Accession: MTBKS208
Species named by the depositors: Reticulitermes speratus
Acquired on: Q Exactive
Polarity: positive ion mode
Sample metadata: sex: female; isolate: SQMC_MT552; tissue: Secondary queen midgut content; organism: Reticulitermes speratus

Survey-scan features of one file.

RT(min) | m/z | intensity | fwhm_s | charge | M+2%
36.05 | 564.5351 | 9.1e4 | 12 | 1 | -
36.05 | 696.5777 | 4.5e4 | 31 | - | -
36.05 | 662.5717 | 3.4e4 | 16 | - | -
36.05 | 373.9009 | 2.7e4 | 74 | - | -
36.05 | 676.2981 | 2.5e4 | 20 | - | -
36.05 | 350.0602 | 2.4e4 | 41 | - | -
36.05 | 224.9562 | 2.2e4 | 28 | - | -
36.08 | 660.5565 | 6.2e4 | 10 | 1 | -
36.08 | 288.9220 | 5.8e4 | 395 | - | -
36.08 | 617.5131 | 3.6e4 | 10 | - | -
36.08 | 682.4879 | 3.2e4 | 18 | - | -
36.08 | 302.9337 | 2.6e4 | 86 | - | -
36.08 | 743.5228 | 2.5e4 | 20 | - | -
36.08 | 337.2733 | 2.4e4 | 8 | - | -
36.08 | 273.0620 | 2.3e4 | 80 | - | -
36.08 | 283.2254 | 2.1e4 | 41 | - | -
36.11 | 237.1638 | 3.0e4 | 14 | - | -
36.11 | 706.5101 | 2.7e4 | 37 | - | -
36.11 | 533.8427 | 2.7e4 | 78 | - | -
36.11 | 740.6049 | 2.6e4 | 20 | - | -
36.15 | 579.4386 | 7.2e4 | 13 | 1 | -
36.15 | 685.5813 | 4.2e4 | 34 | - | -
36.15 | 763.5493 | 2.1e4 | 45 | - | -
36.19 | 558.5093 | 5.3e4 | 12 | 1 | -
36.19 | 1147.3286 | 4.6e4 | 8 | - | -
36.19 | 930.7204 | 2.9e4 | 10 | 1 | -
36.19 | 546.4895 | 2.8e4 | 9 | - | -
36.19 | 1149.3259 | 2.7e4 | 8 | - | -
36.19 | 336.8433 | 2.4e4 | 65 | - | -
36.19 | 830.6365 | 2.2e4 | 15 | - | -
36.19 | 689.5335 | 2.1e4 | 29 | - | -
36.22 | 502.4834 | 3.5e4 | 11 | - | -
36.22 | 598.5041 | 3.2e4 | 13 | - | -
36.22 | 254.8810 | 2.7e4 | 61 | - | -
36.22 | 723.5168 | 2.6e4 | 9 | - | -
36.22 | 345.9394 | 2.3e4 | 61 | - | -
36.24 | 702.5891 | 5.4e4 | 11 | - | -
36.24 | 705.5069 | 4.2e4 | 39 | - | -
36.24 | 304.2336 | 2.9e4 | 29 | - | -
36.24 | 255.9440 | 2.8e4 | 92 | - | -
